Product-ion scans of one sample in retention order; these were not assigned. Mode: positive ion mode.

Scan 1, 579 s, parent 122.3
78.9 21
80.7 176
89.9 15
101.9 953
104.0 83
104.8 45
110.0 225
110.7 999
119.6 16
122.1 77

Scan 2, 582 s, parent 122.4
78.8 13
80.8 118
89.9 13
101.9 886
104.0 53
104.9 34
110.0 168
110.7 999
119.7 11
122.1 96

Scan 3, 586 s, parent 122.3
59.9 10
78.9 13
80.7 155
89.8 19
93.9 11
101.8 975
103.9 41
104.9 28
110.0 202
110.7 999
111.9 11
118.8 12
122.1 88

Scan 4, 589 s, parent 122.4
80.8 76
101.9 923
104.0 24
104.9 23
108.9 11
110.0 142
110.6 999
119.4 19
122.1 61

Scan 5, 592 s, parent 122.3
78.9 20
80.8 163
89.9 31
94.0 11
94.9 12
101.9 790
103.9 74
105.0 33
109.2 17
110.6 999
119.5 13
122.1 107

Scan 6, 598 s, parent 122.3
78.9 17
80.8 265
89.9 26
101.8 899
103.2 18
103.9 120
104.9 45
109.7 86
110.6 999
119.7 17
122.1 104

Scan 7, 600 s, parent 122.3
78.9 28
80.7 314
90.0 38
94.0 18
94.9 11
101.9 826
103.9 122
104.9 103
106.9 14
108.4 12
110.7 999
111.8 23
119.7 16
122.0 119

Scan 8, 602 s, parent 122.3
78.8 38
80.7 401
89.0 20
89.8 25
94.0 32
95.0 18
101.9 972
103.9 128
104.9 104
109.1 34
110.1 214
110.7 999
119.4 13
122.1 120

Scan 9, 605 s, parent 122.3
59.3 21
59.9 40
78.9 66
80.7 578
88.9 18
89.9 60
94.0 30
95.0 24
101.8 999
104.0 255
104.9 126
106.9 17
110.1 342
110.8 834
112.0 20
118.7 23
122.0 146

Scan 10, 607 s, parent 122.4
80.8 101
101.8 999
103.9 21
104.8 26
109.1 14
110.1 224
110.7 979
119.0 12
122.2 75

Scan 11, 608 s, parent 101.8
81.3 32
90.3 999
99.2 559
101.9 18

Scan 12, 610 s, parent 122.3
78.9 13
80.8 107
89.9 14
95.0 14
101.9 953
104.0 51
104.9 37
110.0 166
110.7 999
122.1 60

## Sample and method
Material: 6,8-diprenylgenistein
Run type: standard
Project: Cudrania Other Instrument
Keywords: Cudrania
